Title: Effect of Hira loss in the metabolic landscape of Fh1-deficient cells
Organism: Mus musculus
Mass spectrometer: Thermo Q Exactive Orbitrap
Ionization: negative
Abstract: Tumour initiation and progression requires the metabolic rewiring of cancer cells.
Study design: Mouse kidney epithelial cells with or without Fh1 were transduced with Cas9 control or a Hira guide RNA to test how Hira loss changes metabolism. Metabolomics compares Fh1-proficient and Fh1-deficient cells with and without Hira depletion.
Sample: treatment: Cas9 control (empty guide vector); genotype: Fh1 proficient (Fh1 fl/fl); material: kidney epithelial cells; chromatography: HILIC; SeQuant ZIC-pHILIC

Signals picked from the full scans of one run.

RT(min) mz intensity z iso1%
16.84 416.900 1.0e6 - -
16.84 228.923 7.9e5 - -
16.84 82.974 5.9e5 - -
16.84 571.822 5.0e5 - -
16.84 323.906 4.8e5 - -
16.84 408.885 4.6e5 - -
16.84 555.827 3.5e5 - -
16.84 191.951 3.2e5 - -
16.84 358.909 1.1e5 - -
16.84 102.064 9.6e4 - -
16.86 310.936 1.1e6 - -
16.86 746.746 1.0e6 - -
16.86 81.991 9.6e5 - -
16.86 237.933 8.3e5 - -
16.86 100.983 7.8e5 - -
16.86 100.002 3.8e5 - -
16.86 799.728 3.6e5 - -
16.86 383.890 3.5e5 - -
16.86 330.881 3.1e5 - -
16.86 710.272 3.1e5 - -
16.86 85.986 3.0e5 - -
16.86 196.956 2.9e5 - -
16.86 163.015 1.4e5 - -
16.88 693.762 1.2e6 - -
16.88 640.781 1.2e6 1 31
16.88 726.750 1.1e6 - -
16.88 587.798 9.5e5 - -
16.88 356.375 6.6e5 - -
16.88 82.974 6.3e5 - -
16.88 779.731 6.1e5 - -
16.88 101.989 6.0e5 - -
16.88 662.777 4.3e5 - -
16.88 832.715 4.1e5 - -
16.88 774.728 3.8e5 - -
16.88 397.865 3.8e5 - -
16.88 188.931 3.3e5 - -
16.90 668.765 1.0e6 - -
16.90 461.839 9.2e5 - -
16.90 648.767 6.3e5 - -
16.90 681.754 6.3e5 - -
16.90 409.358 6.0e5 - -
16.90 701.750 4.8e5 - -
16.90 595.785 4.7e5 - -
16.90 754.733 3.7e5 - -
16.90 670.761 3.3e5 - -
16.90 621.286 3.1e5 2 103
16.90 142.983 2.1e5 - -
16.92 575.790 8.2e5 - -
16.92 469.825 7.5e5 - -
16.92 302.891 7.4e5 - -
16.92 417.345 4.5e5 - -
16.92 689.741 3.9e5 - -
16.92 376.372 3.2e5 - -
16.92 418.859 3.0e5 - -
16.92 465.836 2.4e5 - -
16.92 712.755 2.2e5 - -
16.92 104.212 1.1e5 - -
16.92 505.829 1.1e5 - -
16.93 372.879 6.5e5 - -
16.93 684.738 5.9e5 - -
16.93 636.758 5.8e5 - -
16.93 583.777 5.7e5 - -
16.93 606.790 4.7e5 - -
16.93 378.867 4.1e5 - -
16.93 405.851 4.0e5 - -
16.93 646.745 3.8e5 - -
16.93 622.764 3.7e5 - -
16.93 580.773 3.5e5 - -
16.93 603.773 3.5e5 - -
16.93 752.709 1.7e5 - -
16.93 600.781 1.6e5 - -
16.95 293.899 1.0e6 - -
16.95 371.848 9.3e5 1 24
16.95 766.684 9.2e5 - -
16.95 391.842 8.8e5 - -
16.95 284.899 8.6e5 - -
16.95 415.859 8.3e5 - -
16.95 359.872 8.0e5 - -
16.95 203.930 7.2e5 - -
16.95 272.902 6.5e5 - -
16.95 312.895 6.4e5 - -
16.95 872.649 6.4e5 - -
16.95 206.929 4.9e5 - -
16.95 591.763 4.6e5 - -
16.95 431.833 4.1e5 - -
16.95 253.907 3.7e5 - -
16.95 82.975 3.6e5 - -
16.95 485.799 3.6e5 - -
16.95 497.805 3.4e5 - -
16.95 481.831 3.3e5 - -
16.95 481.810 3.0e5 - -
16.95 596.746 2.9e5 - -
16.95 611.760 2.9e5 - -
16.95 326.910 2.6e5 - -
16.95 392.882 2.3e5 - -
16.95 77.721 2.2e5 - -
16.95 262.917 2.1e5 - -
16.95 518.798 2.0e5 - -
16.95 364.363 1.8e5 - -
16.95 87.719 1.5e5 - -
16.97 410.835 1.0e6 - -
16.97 325.868 6.4e5 - -
16.97 388.853 6.4e5 - -
16.97 888.623 6.1e5 - -
16.97 782.658 5.4e5 - -
16.97 379.835 5.4e5 - -
16.97 490.782 5.1e5 - -
16.97 187.935 5.1e5 - -
16.97 700.712 5.0e5 - -
16.97 556.753 4.2e5 - -
16.97 394.840 3.3e5 - -
16.97 638.738 3.2e5 - -
16.97 286.917 3.2e5 - -
16.97 220.945 3.1e5 - -
16.97 662.719 2.9e5 - -
16.97 399.831 2.8e5 - -
16.97 407.815 2.5e5 - -
16.97 158.950 2.3e5 - -
16.97 300.873 2.1e5 - -
16.97 100.965 2.1e5 - -
16.97 447.807 2.0e5 - -
16.97 224.922 1.9e5 - -
16.97 607.739 1.9e5 - -
16.97 678.692 1.8e5 - -
16.97 342.884 1.4e5 - -
16.97 218.927 1.3e5 - -
16.99 344.863 7.6e5 - -
16.99 161.958 6.3e5 - -
16.99 285.876 5.9e5 - -
16.99 676.694 5.4e5 - -
16.99 440.804 5.2e5 - -
16.99 166.937 4.5e5 - -
16.99 202.941 4.2e5 - -
16.99 610.722 4.2e5 - -
16.99 375.846 2.6e5 - -
16.99 180.952 2.6e5 - -
16.99 100.989 2.5e5 - -
16.99 534.772 2.5e5 - -
16.99 612.719 2.3e5 - -
16.99 428.807 2.0e5 - -
16.99 800.630 2.0e5 - -
16.99 493.786 2.0e5 - -
16.99 290.895 1.9e5 - -
16.99 616.755 1.9e5 - -
16.99 784.656 1.7e5 - -
17.01 140.940 1.0e6 - -
17.01 570.729 1.0e6 - -
17.01 504.758 6.8e5 - -
17.01 548.748 6.6e5 - -
17.01 586.704 4.1e5 - -
17.01 798.631 4.1e5 - -
17.01 163.937 4.0e5 - -
17.01 266.914 3.6e5 - -
17.01 288.876 2.8e5 - -
17.01 572.728 2.8e5 - -
17.01 472.835 2.7e5 - -
17.01 654.712 2.3e5 - -
17.01 269.881 2.1e5 - -
17.01 341.842 1.8e5 - -
17.01 198.963 1.5e5 - -
17.01 814.605 1.5e5 - -
17.01 670.686 1.5e5 - -
17.01 412.833 1.3e5 - -
17.01 391.820 1.3e5 - -
17.01 81.714 1.1e5 - -
17.01 387.822 1.0e5 - -
17.03 194.908 1.1e6 - -
17.03 398.793 1.1e6 - -
17.03 426.809 8.5e5 - -
17.03 404.827 6.8e5 - -
17.03 162.948 5.6e5 - -
17.03 442.783 5.2e5 - -
17.03 238.898 5.1e5 - -
17.03 466.763 4.7e5 - -
17.03 282.888 4.6e5 - -
17.03 360.837 4.0e5 - -
17.03 480.739 3.8e5 - -
17.03 292.828 3.6e5 - -
17.03 400.791 3.4e5 - -
17.03 360.798 3.1e5 - -
17.03 564.721 2.8e5 - -
17.03 692.667 2.8e5 - -
17.03 444.781 2.5e5 - -
17.03 177.932 2.4e5 - -
17.03 488.809 2.4e5 - -
17.03 550.746 2.4e5 - -
17.03 510.791 2.3e5 - -
17.03 506.755 2.1e5 - -
17.03 406.825 1.9e5 - -
17.03 414.767 1.9e5 - -
17.03 222.903 1.6e5 - -
17.03 526.766 1.5e5 - -
17.03 482.737 1.5e5 - -
17.03 97.965 1.2e5 - -
17.03 566.719 1.2e5 - -
17.03 648.704 1.2e5 - -
17.03 134.972 1.1e5 - -
17.03 632.729 1.1e5 - -
17.05 97.984 8.4e5 - -
17.05 216.916 7.8e5 - -
17.05 336.818 5.0e5 - -
17.05 200.904 4.8e5 - -
17.05 420.801 3.9e5 - -
17.05 74.968 3.5e5 - -
17.05 119.002 3.5e5 - -
17.05 156.914 3.4e5 - -
17.05 306.868 3.3e5 - -
17.05 240.890 2.9e5 - -
17.05 520.731 2.5e5 - -
17.05 100.983 2.5e5 - -
17.05 172.926 2.3e5 - -
17.05 260.906 2.1e5 - -
17.05 254.872 1.9e5 - -
17.05 244.932 1.7e5 - -
17.05 196.907 1.6e5 - -
17.05 294.826 1.5e5 - -
17.05 296.857 1.5e5 - -
17.05 184.947 1.5e5 - -
17.05 458.757 1.4e5 - -
17.05 504.783 1.4e5 - -
17.05 140.946 1.4e5 - -
17.05 588.701 1.3e5 - -
17.05 304.850 1.2e5 - -
17.05 201.946 1.1e5 - -
17.05 266.011 1.1e5 - -
17.05 218.914 1.1e5 - -
17.05 708.641 1.1e5 - -
17.05 542.740 8.8e4 - -
17.07 141.974 4.3e5 - -
17.07 174.918 3.1e5 - -
17.07 298.862 2.4e5 - -
17.07 256.864 1.6e5 - -
17.07 338.816 1.3e5 - -
17.07 183.966 1.1e5 - -
17.07 436.774 9.7e4 - -
17.07 224.884 8.8e4 - -
17.07 602.677 8.6e4 - -
17.07 156.943 8.5e4 - -
17.07 98.948 8.5e4 - -
17.09 136.962 1.1e5 - -
17.09 116.929 9.1e4 - -
17.11 139.007 2.0e5 - -
17.11 190.892 9.6e4 - -
17.11 118.918 9.1e4 - -
17.13 134.926 1.6e5 - -
17.13 125.900 1.1e5 - -
17.21 129.033 1.0e5 - -
17.21 125.900 8.7e4 - -
17.24 73.029 3.9e5 - -
17.24 134.047 1.1e5 - -
17.26 154.037 1.4e5 - -
17.28 78.959 2.3e5 - -
17.28 169.850 1.9e5 - -
17.28 167.852 1.3e5 - -
17.30 130.087 3.4e5 - -
17.32 80.917 1.9e5 - -
17.34 76.970 2.9e5 - -
17.34 219.187 8.7e4 - -
17.36 139.007 4.3e5 - -
17.36 101.981 9.4e4 - -
17.38 400.869 9.1e4 - -
17.40 294.904 1.5e5 - -
17.42 334.897 1.3e5 - -
17.42 268.740 9.0e4 - -
17.44 93.035 9.9e5 - -
17.46 139.007 4.6e5 - -
17.46 76.970 3.0e5 - -
17.46 80.917 2.6e5 - -
17.48 73.029 4.2e5 - -
17.48 146.966 3.5e5 - -
17.48 125.900 9.3e4 - -
17.56 224.916 1.5e5 - -
17.60 139.007 6.0e5 - -
17.64 78.959 2.0e5 - -
17.64 264.909 9.9e4 - -
17.66 93.035 9.9e5 - -
17.66 129.092 8.6e5 - -
17.74 78.959 2.0e5 - -
17.78 94.993 6.2e5 - -
17.86 93.035 9.8e5 - -
17.86 124.041 3.8e5 - -
17.88 139.007 6.8e5 - -
17.88 154.948 3.9e5 - -
17.92 140.920 1.4e5 - -
17.94 76.970 2.8e5 - -
17.94 78.959 2.1e5 - -
17.94 129.033 1.5e5 - -
17.94 117.929 8.3e4 - -
17.95 93.035 9.8e5 - -
17.95 138.020 6.8e5 - -
17.95 266.741 8.8e4 - -
18.03 194.906 8.6e5 - -
18.03 80.917 2.7e5 - -
18.05 100.986 8.7e5 - -
18.05 195.906 1.5e5 - -
18.07 116.929 5.7e5 - -
18.09 139.007 7.9e5 - -
18.11 173.958 2.4e5 1 18
18.11 232.925 2.2e5 - -
18.13 154.948 4.1e5 - -
18.13 78.919 2.6e5 - -
18.13 444.200 1.6e5 - -
18.17 103.999 2.0e5 - -
18.17 174.955 1.6e5 - -
18.19 100.986 7.4e5 - -
18.27 133.014 2.5e5 - -
18.31 94.993 6.9e5 - -
18.33 129.033 1.6e5 - -
18.39 156.909 1.3e5 - -
18.41 80.917 2.3e5 - -
18.49 78.959 1.9e5 - -
18.49 142.917 1.3e5 - -
18.51 93.035 9.4e5 - -
18.51 94.993 7.1e5 - -
18.53 139.007 8.7e5 - -
18.55 124.041 4.2e5 - -
18.60 139.007 8.8e5 - -
18.60 195.051 1.2e5 - -
18.62 115.040 3.1e5 - -
18.64 80.917 2.5e5 - -
18.66 174.947 1.2e5 - -
18.70 93.035 9.8e5 - -
18.70 94.993 7.5e5 - -
18.70 110.025 2.0e5 - -
18.70 96.977 1.7e5 - -
18.72 139.007 9.0e5 - -
18.72 87.009 3.3e5 - -
18.82 170.997 9.8e5 - -
18.84 94.993 7.9e5 - -
18.84 116.929 6.8e5 - -
18.90 73.029 3.7e5 - -
18.90 235.954 2.2e5 - -
18.92 80.965 2.4e5 - -
18.92 254.883 9.1e4 - -
18.96 139.007 9.4e5 - -
18.98 165.020 4.2e5 - -
18.98 80.917 2.4e5 - -
18.98 252.885 9.1e4 - -
19.04 93.035 1.0e6 - -
19.04 129.033 1.7e5 - -
19.06 139.007 9.8e5 - -
19.06 80.917 2.4e5 - -
19.08 94.993 8.3e5 - -
19.10 78.959 1.7e5 - -
19.16 147.030 4.5e5 - -
19.18 93.035 9.8e5 - -
19.20 138.020 6.5e5 - -
19.25 78.959 1.6e5 - -
19.27 80.917 2.1e5 - -
19.29 129.033 1.7e5 - -
19.31 94.993 8.9e5 - -
19.37 124.041 4.4e5 - -
19.39 111.009 1.9e5 - -
19.45 91.040 4.3e5 - -
19.45 306.077 1.4e5 - -
19.47 120.972 3.4e5 - -
19.47 85.029 2.7e5 - -
19.49 78.959 1.6e5 - -
19.51 133.052 1.6e5 - -
19.53 343.064 1.6e5 - -
19.55 129.033 1.7e5 - -
19.57 76.970 2.4e5 - -
19.57 78.959 1.6e5 - -
19.59 308.058 9.5e4 - -
19.63 78.959 1.4e5 - -
19.65 139.007 8.4e5 - -
19.67 87.009 3.1e5 - -
19.69 129.033 2.0e5 - -
19.73 98.967 1.3e5 - -
19.75 109.041 1.9e5 - -
19.77 94.993 1.0e6 - -
19.77 124.041 4.3e5 - -
19.77 91.040 4.1e5 - -
19.77 78.959 1.5e5 - -
19.85 129.033 1.8e5 - -
19.90 93.035 9.6e5 - -
19.90 78.959 1.3e5 - -
19.98 73.029 3.3e5 - -
19.98 176.936 1.0e5 - -
20.00 94.993 9.7e5 - -
20.08 129.033 1.7e5 - -
20.10 91.040 4.6e5 - -
20.10 90.971 2.2e5 - -
20.12 172.970 1.9e5 - -
20.16 93.035 9.0e5 - -
20.18 124.041 4.3e5 - -
20.18 129.033 2.1e5 - -
20.20 105.019 8.7e4 - -
20.22 80.965 2.4e5 - -
20.24 138.020 6.4e5 - -
20.26 78.959 1.2e5 - -
20.28 93.035 9.2e5 - -
20.28 250.948 1.4e5 - -
20.28 328.926 1.2e5 - -
20.36 94.993 9.6e5 - -
20.36 121.041 1.2e5 - -
20.38 124.041 4.5e5 - -
20.48 80.917 2.1e5 - -
20.50 139.007 1.1e6 - -
20.52 78.959 1.2e5 - -
